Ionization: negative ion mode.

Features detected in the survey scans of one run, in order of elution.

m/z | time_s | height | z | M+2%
243.819 | 981 | 7.1e0 | - | -
145.900 | 981 | 6.1e0 | - | -
202.855 | 983 | 1.2e1 | - | -
167.879 | 983 | 1.0e1 | - | -
279.789 | 983 | 3.0e0 | - | -
486.676 | 983 | 3.0e0 | - | -
927.240 | 984 | 1.2e1 | - | -
135.901 | 984 | 9.1e0 | - | -
805.214 | 984 | 8.1e0 | - | -
176.845 | 985 | 1.6e1 | - | -
125.902 | 985 | 8.1e0 | - | -
712.436 | 985 | 5.1e0 | - | -
248.823 | 987 | 7.1e0 | - | -
216.855 | 988 | 2.2e1 | - | -
123.902 | 988 | 9.1e0 | - | -
148.899 | 988 | 7.1e0 | - | -
709.552 | 989 | 6.1e0 | 1 | -
240.827 | 989 | 5.1e0 | - | -
293.175 | 990 | 1.8e1 | - | -
244.818 | 990 | 1.0e1 | - | -
167.875 | 990 | 9.1e0 | - | -
485.632 | 990 | 6.1e0 | - | -
156.897 | 991 | 1.7e1 | - | -
669.455 | 991 | 1.4e1 | - | -
197.854 | 991 | 9.1e0 | - | -
202.855 | 992 | 1.4e1 | - | -
114.937 | 992 | 1.3e1 | - | -
240.865 | 992 | 7.1e0 | - | -
502.125 | 992 | 3.0e0 | - | -
385.702 | 993 | 1.0e1 | - | -
136.889 | 994 | 7.8e0 | - | -
185.861 | 994 | 5.1e0 | - | -
384.705 | 995 | 1.8e1 | - | -
637.158 | 996 | 1.2e1 | - | -
125.927 | 996 | 9.4e0 | - | -
161.888 | 997 | 1.4e1 | - | -
368.968 | 997 | 7.1e0 | - | -
146.877 | 997 | 5.4e0 | - | -
198.862 | 998 | 1.2e1 | - | -
236.812 | 998 | 7.6e0 | - | -
397.222 | 999 | 1.5e1 | - | -
135.897 | 999 | 8.4e0 | - | -
220.817 | 999 | 5.1e0 | - | -
144.898 | 1001 | 9.1e0 | - | -
197.852 | 1001 | 7.1e0 | - | -
143.894 | 1001 | 5.1e0 | - | -
294.175 | 1002 | 6.1e0 | - | -
145.894 | 1002 | 3.0e0 | - | -
378.707 | 1004 | 4.1e0 | - | -
180.842 | 1005 | 1.1e1 | - | -
113.990 | 1005 | 5.1e0 | - | -
159.891 | 1006 | 1.5e1 | - | -
198.868 | 1006 | 1.2e1 | - | -
132.926 | 1006 | 1.1e1 | - | -
116.838 | 1006 | 6.6e0 | - | -
1001.235 | 1007 | 8.1e0 | - | -
236.819 | 1007 | 7.1e0 | - | -
143.894 | 1007 | 5.1e0 | - | -
714.176 | 1008 | 1.2e1 | - | -
325.185 | 1009 | 1.8e1 | - | -
142.884 | 1009 | 1.4e1 | - | -
486.280 | 1009 | 7.1e0 | - | -
425.110 | 1010 | 8.1e0 | - | -
144.921 | 1011 | 1.0e1 | - | -
258.987 | 1011 | 6.6e0 | - | -
695.533 | 1011 | 6.5e0 | - | -
283.779 | 1012 | 1.5e1 | - | -
789.194 | 1012 | 6.1e0 | - | -
639.463 | 1013 | 9.1e0 | - | -
146.899 | 1013 | 8.6e0 | - | -
216.849 | 1013 | 8.1e0 | - | -
182.871 | 1013 | 4.8e0 | - | -
160.897 | 1014 | 1.4e1 | - | -
164.897 | 1017 | 8.1e0 | - | -
130.994 | 1017 | 5.1e0 | - | -
113.989 | 1018 | 6.1e0 | - | -
325.180 | 1020 | 1.9e1 | - | -
159.894 | 1020 | 1.6e1 | - | -
156.896 | 1020 | 1.2e1 | - | -
114.937 | 1020 | 1.1e1 | - | -
167.876 | 1021 | 1.5e1 | - | -
158.892 | 1021 | 1.4e1 | - | -
180.837 | 1021 | 1.3e1 | - | -
1001.254 | 1021 | 1.0e1 | - | -
485.278 | 1022 | 2.2e1 | - | -
294.178 | 1023 | 1.0e1 | - | -
441.250 | 1023 | 9.0e0 | - | -
144.920 | 1027 | 1.3e1 | - | -
667.517 | 1027 | 6.1e0 | - | -
198.860 | 1029 | 1.5e1 | - | -
134.895 | 1029 | 1.2e1 | - | -
102.930 | 1029 | 1.0e1 | - | -
185.862 | 1029 | 9.7e0 | - | -
219.980 | 1030 | 1.6e1 | - | -
216.853 | 1030 | 1.5e1 | - | -
202.853 | 1031 | 1.0e1 | - | -
114.932 | 1031 | 9.4e0 | - | -
483.636 | 1031 | 6.1e0 | - | -
325.185 | 1032 | 1.8e1 | - | -
169.874 | 1032 | 1.5e1 | - | -
135.908 | 1032 | 1.3e1 | - | -
114.936 | 1032 | 8.6e0 | - | -
320.711 | 1032 | 4.1e0 | - | -
1001.265 | 1034 | 7.1e0 | - | -
637.138 | 1035 | 1.2e1 | - | -
242.819 | 1036 | 6.1e0 | - | -
125.930 | 1036 | 6.1e0 | - | -
714.177 | 1037 | 1.6e1 | - | -
399.714 | 1037 | 7.1e0 | - | -
295.181 | 1037 | 6.9e0 | - | -
368.978 | 1038 | 7.1e0 | - | -
294.182 | 1039 | 2.2e1 | - | -
144.882 | 1039 | 1.8e1 | - | -
118.930 | 1039 | 1.3e1 | - | -
384.707 | 1039 | 1.3e1 | - | -
178.840 | 1040 | 1.8e1 | - | -
160.893 | 1040 | 1.5e1 | - | -
161.897 | 1040 | 7.0e0 | - | -
236.817 | 1041 | 7.6e0 | - | -
715.171 | 1042 | 1.3e1 | - | -
322.711 | 1042 | 9.1e0 | - | -
299.776 | 1043 | 1.1e1 | - | -
294.187 | 1044 | 1.8e1 | - | -
113.990 | 1044 | 3.0e0 | - | -
169.986 | 1045 | 1.2e1 | - | -
234.820 | 1045 | 1.1e1 | - | -
469.275 | 1045 | 5.1e0 | - | -
926.246 | 1046 | 1.9e1 | - | -
425.104 | 1046 | 1.2e1 | - | -
681.531 | 1046 | 1.0e1 | - | -
805.203 | 1046 | 8.1e0 | - | -
593.161 | 1046 | 8.1e0 | - | -
164.893 | 1046 | 7.3e0 | - | -
197.856 | 1047 | 9.1e0 | - | -
169.874 | 1048 | 1.5e1 | - | -
295.183 | 1048 | 9.1e0 | - | -
118.923 | 1048 | 7.1e0 | - | -
176.843 | 1049 | 1.6e1 | - | -
142.884 | 1049 | 1.6e1 | - | -
397.227 | 1049 | 1.4e1 | - | -
168.991 | 1049 | 6.1e0 | - | -
134.894 | 1051 | 1.1e1 | - | -
667.517 | 1051 | 1.1e1 | - | -
283.781 | 1051 | 7.1e0 | - | -
130.990 | 1051 | 5.1e0 | - | -
178.838 | 1053 | 1.8e1 | - | -
144.883 | 1053 | 1.7e1 | - | -
637.153 | 1053 | 1.3e1 | - | -
927.221 | 1053 | 1.3e1 | - | -
219.984 | 1053 | 1.2e1 | - | -
278.988 | 1053 | 6.1e0 | - | -
216.849 | 1053 | 6.1e0 | - | -
118.928 | 1054 | 9.1e0 | - | -
164.898 | 1054 | 6.1e0 | - | -
486.294 | 1055 | 9.1e0 | - | -
140.904 | 1055 | 4.1e0 | - | -
325.192 | 1056 | 1.6e1 | - | -
132.926 | 1056 | 8.3e0 | - | -
162.890 | 1057 | 1.5e1 | - | -
441.246 | 1058 | 1.1e1 | - | -
691.543 | 1059 | 1.4e1 | - | -
101.931 | 1060 | 2.2e1 | - | -
187.886 | 1060 | 5.1e0 | - | -
724.870 | 1061 | 2.1e1 | - | -
637.139 | 1061 | 1.5e1 | - | -
178.844 | 1061 | 1.3e1 | - | -
735.140 | 1061 | 9.2e0 | - | -
626.871 | 1062 | 2.0e1 | - | -
947.186 | 1062 | 1.6e1 | - | -
129.978 | 1062 | 1.5e1 | - | -
142.881 | 1062 | 1.2e1 | - | -
157.015 | 1062 | 1.0e1 | - | -
695.541 | 1063 | 2.0e1 | 1 | -
840.778 | 1063 | 8.1e0 | - | -
688.838 | 1064 | 1.8e1 | - | -
892.786 | 1064 | 1.5e1 | - | -
333.931 | 1064 | 1.1e1 | - | -
808.822 | 1065 | 1.3e1 | - | -
423.790 | 1072 | 1.2e1 | - | -
641.643 | 1073 | 2.2e1 | - | -
136.907 | 1073 | 2.1e1 | - | -
123.903 | 1073 | 1.9e1 | - | -
698.570 | 1073 | 1.8e1 | - | -
506.705 | 1074 | 2.0e1 | - | -
659.636 | 1074 | 1.9e1 | - | -
722.552 | 1074 | 1.7e1 | - | -
180.897 | 1074 | 1.3e1 | - | -
701.573 | 1075 | 2.2e1 | - | -
792.559 | 1075 | 1.7e1 | - | -
661.628 | 1075 | 1.5e1 | - | -
651.624 | 1077 | 1.7e1 | - | -
246.895 | 1078 | 1.6e1 | - | -
218.823 | 1078 | 1.4e1 | - | -
874.441 | 1079 | 1.9e1 | - | -
337.763 | 1081 | 1.5e1 | - | -
217.818 | 1083 | 2.1e1 | - | -
552.607 | 1083 | 2.1e1 | - | -
219.831 | 1083 | 1.8e1 | - | -
188.888 | 1083 | 1.6e1 | - | -
142.898 | 1086 | 2.2e1 | - | -
